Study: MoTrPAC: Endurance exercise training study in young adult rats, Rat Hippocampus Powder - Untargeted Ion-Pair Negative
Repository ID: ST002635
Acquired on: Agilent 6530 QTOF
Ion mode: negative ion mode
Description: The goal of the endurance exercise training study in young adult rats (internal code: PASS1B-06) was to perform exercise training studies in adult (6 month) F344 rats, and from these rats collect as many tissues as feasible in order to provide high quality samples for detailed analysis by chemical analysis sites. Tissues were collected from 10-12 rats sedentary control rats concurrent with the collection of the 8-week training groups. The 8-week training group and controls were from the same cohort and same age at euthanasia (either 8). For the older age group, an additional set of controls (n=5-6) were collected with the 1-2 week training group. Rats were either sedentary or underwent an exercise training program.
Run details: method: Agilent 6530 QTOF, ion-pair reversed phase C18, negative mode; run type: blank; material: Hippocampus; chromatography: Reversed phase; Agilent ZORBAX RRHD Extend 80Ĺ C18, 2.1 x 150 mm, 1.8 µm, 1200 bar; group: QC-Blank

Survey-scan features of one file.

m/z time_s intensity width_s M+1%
580.895 365 6.9e2 8 -
517.960 366 7.5e2 6 -
523.974 366 7.5e2 19 -
596.863 366 6.3e2 12 -
442.970 367 1.2e3 18 -
482.977 367 1.0e3 8 -
158.891 367 9.6e2 17 -
520.967 367 8.8e2 6 -
436.950 367 6.5e2 9 -
258.992 368 1.1e3 24 -
514.955 368 1.0e3 14 -
164.889 368 8.4e2 22 -
352.948 368 6.1e2 17 -
334.978 369 1.5e3 36 -
634.927 369 1.3e3 10 -
722.951 369 1.2e3 9 -
982.997 369 8.7e2 20 -
594.928 369 8.7e2 17 -
694.888 369 8.4e2 8 -
578.905 370 1.1e3 11 -
1040.037 370 6.9e2 15 -
518.949 371 1.7e3 13 -
429.013 371 1.5e3 13 -
736.900 371 9.7e2 13 -
764.937 371 8.4e2 5 -
510.933 371 8.4e2 7 -
542.938 372 1.1e3 13 -
584.938 372 1.0e3 8 -
824.914 372 9.2e2 10 -
564.968 372 8.8e2 10 -
541.975 372 7.4e2 20 -
614.975 372 6.5e2 11 -
646.964 373 1.2e3 12 -
634.914 373 1.2e3 8 -
822.933 373 1.0e3 7 -
490.984 373 1.0e3 11 -
638.878 373 9.9e2 12 -
620.912 373 9.8e2 12 -
382.984 373 9.5e2 16 -
200.859 373 8.0e2 21 -
532.924 373 7.1e2 15 -
658.941 375 1.5e3 8 -
534.917 375 1.5e3 13 -
305.023 375 1.4e3 21 -
682.949 375 1.2e3 16 -
481.987 375 1.0e3 29 -
666.933 375 8.8e2 16 -
652.900 375 8.0e2 11 -
798.919 375 7.2e2 8 -
378.908 375 7.1e2 14 -
464.015 376 1.0e3 12 -
676.918 376 1.0e3 11 -
818.890 376 8.6e2 8 -
754.885 376 7.2e2 7 -
517.957 377 9.5e2 38 -
840.925 377 8.2e2 9 -
1039.936 377 6.1e2 13 -
629.999 377 6.1e2 13 -
316.979 378 1.3e3 20 -
116.973 378 1.1e3 32 -
656.957 378 9.5e2 11 -
648.964 378 9.4e2 19 -
747.966 378 7.8e2 7 -
596.961 378 7.4e2 15 -
780.941 378 7.2e2 20 -
756.945 378 7.1e2 12 -
736.882 379 1.0e3 22 -
477.142 379 9.3e2 13 -
784.903 379 7.5e2 14 -
830.942 379 7.3e2 6 -
650.946 379 7.0e2 7 -
635.000 379 5.9e2 6 -
646.953 380 1.0e3 6 -
654.891 380 8.6e2 7 -
584.946 380 7.8e2 7 -
690.963 380 7.4e2 15 -
502.975 380 6.6e2 11 -
634.929 381 1.4e3 9 -
642.930 381 1.2e3 22 -
564.959 381 1.2e3 11 -
702.913 381 1.0e3 19 -
506.972 381 9.1e2 15 -
728.969 381 9.1e2 7 -
748.940 381 8.7e2 15 -
492.953 381 8.7e2 8 -
547.992 381 8.6e2 19 -
836.867 381 8.3e2 20 -
760.895 381 7.9e2 8 -
618.920 382 1.7e3 71 -
718.904 382 1.4e3 29 -
660.912 382 1.4e3 20 -
674.941 382 1.2e3 19 -
858.909 382 7.8e2 15 -
714.878 382 6.8e2 11 -
732.949 382 6.8e2 10 -
558.951 383 1.7e3 24 -
592.937 383 1.4e3 37 -
460.911 383 1.0e3 50 -
641.948 383 7.7e2 18 -
692.919 383 7.3e2 13 -
530.912 383 6.6e2 10 -
458.967 384 1.3e3 45 -
740.933 384 1.3e3 16 -
442.969 384 1.1e3 46 -
520.970 384 1.1e3 16 -
776.884 384 8.9e2 23 -
806.932 384 7.0e2 5 -
513.958 384 6.9e2 9 -
534.918 385 1.3e3 16 -
599.961 385 8.4e2 14 -
438.969 385 8.0e2 9 -
424.001 386 1.4e3 38 -
762.958 386 7.5e2 19 -
631.025 386 6.5e2 20 -
730.961 387 8.6e2 7 -
864.936 387 8.5e2 14 -
636.885 388 1.1e3 12 -
476.961 388 1.0e3 40 -
834.983 388 9.7e2 29 -
656.969 388 9.5e2 7 -
762.865 388 8.8e2 11 -
502.893 388 8.6e2 25 -
744.923 388 7.6e2 6 -
478.985 388 6.4e2 6 -
574.961 389 1.6e3 46 -
434.952 389 1.5e3 39 -
788.953 389 1.3e3 30 -
782.927 389 1.2e3 44 -
692.929 389 1.2e3 4 -
612.902 389 1.1e3 24 -
824.916 389 1.0e3 30 -
400.979 389 8.2e2 14 -
532.922 389 7.9e2 11 -
794.897 389 7.7e2 6 -
500.105 389 7.6e2 9 -
507.034 389 6.6e2 11 -
662.878 389 6.5e2 4 -
744.987 389 6.0e2 14 -
581.988 390 1.3e3 15 -
638.963 390 1.1e3 21 -
510.939 390 1.0e3 34 -
623.976 390 9.3e2 44 -
622.921 390 9.3e2 9 -
712.967 390 9.3e2 26 -
663.990 390 9.1e2 47 -
498.932 390 7.4e2 8 -
456.941 390 7.0e2 6 -
576.928 391 1.5e3 7 -
616.938 391 1.4e3 13 -
494.932 391 1.2e3 51 -
542.937 391 1.1e3 9 -
644.948 391 1.1e3 12 -
510.932 391 1.0e3 8 -
552.882 391 1.0e3 7 -
826.900 391 7.2e2 24 -
548.970 391 7.1e2 7 -
906.920 391 7.0e2 12 -
642.939 392 1.6e3 13 -
758.912 392 1.1e3 25 -
382.985 392 1.1e3 36 -
688.960 392 9.2e2 24 -
568.957 392 7.9e2 7 -
701.931 392 7.9e2 16 -
578.895 392 7.7e2 7 -
358.966 392 6.7e2 12 -
681.965 392 6.3e2 27 -
742.913 393 1.3e3 24 -
523.974 393 9.7e2 25 -
694.893 393 9.5e2 21 -
408.982 393 9.3e2 28 -
760.908 393 8.8e2 8 -
392.965 393 8.1e2 23 -
477.144 393 7.9e2 12 -
514.958 393 7.5e2 33 -
470.032 393 7.3e2 13 -
544.926 393 6.4e2 8 -
547.994 393 5.9e2 4 -
602.961 394 9.6e2 13 -
347.300 394 6.1e2 7 -
524.970 395 1.6e3 50 -
467.023 395 1.1e3 36 -
748.929 395 9.4e2 9 -
517.173 395 8.5e2 10 -
668.947 395 8.5e2 11 -
880.849 395 7.0e2 7 -
128.950 395 6.0e2 4 -
716.932 396 1.4e3 27 -
554.885 396 7.8e2 18 -
866.902 396 7.3e2 8 -
646.955 397 1.4e3 13 -
670.009 397 8.0e2 9 -
750.926 397 6.8e2 6 -
131.945 398 1.7e3 8 -
606.972 398 1.6e3 48 -
724.938 398 1.4e3 29 -
840.921 398 9.8e2 9 -
738.879 398 9.3e2 15 -
526.959 398 7.4e2 24 -
620.919 399 1.3e3 7 -
656.957 399 1.2e3 10 -
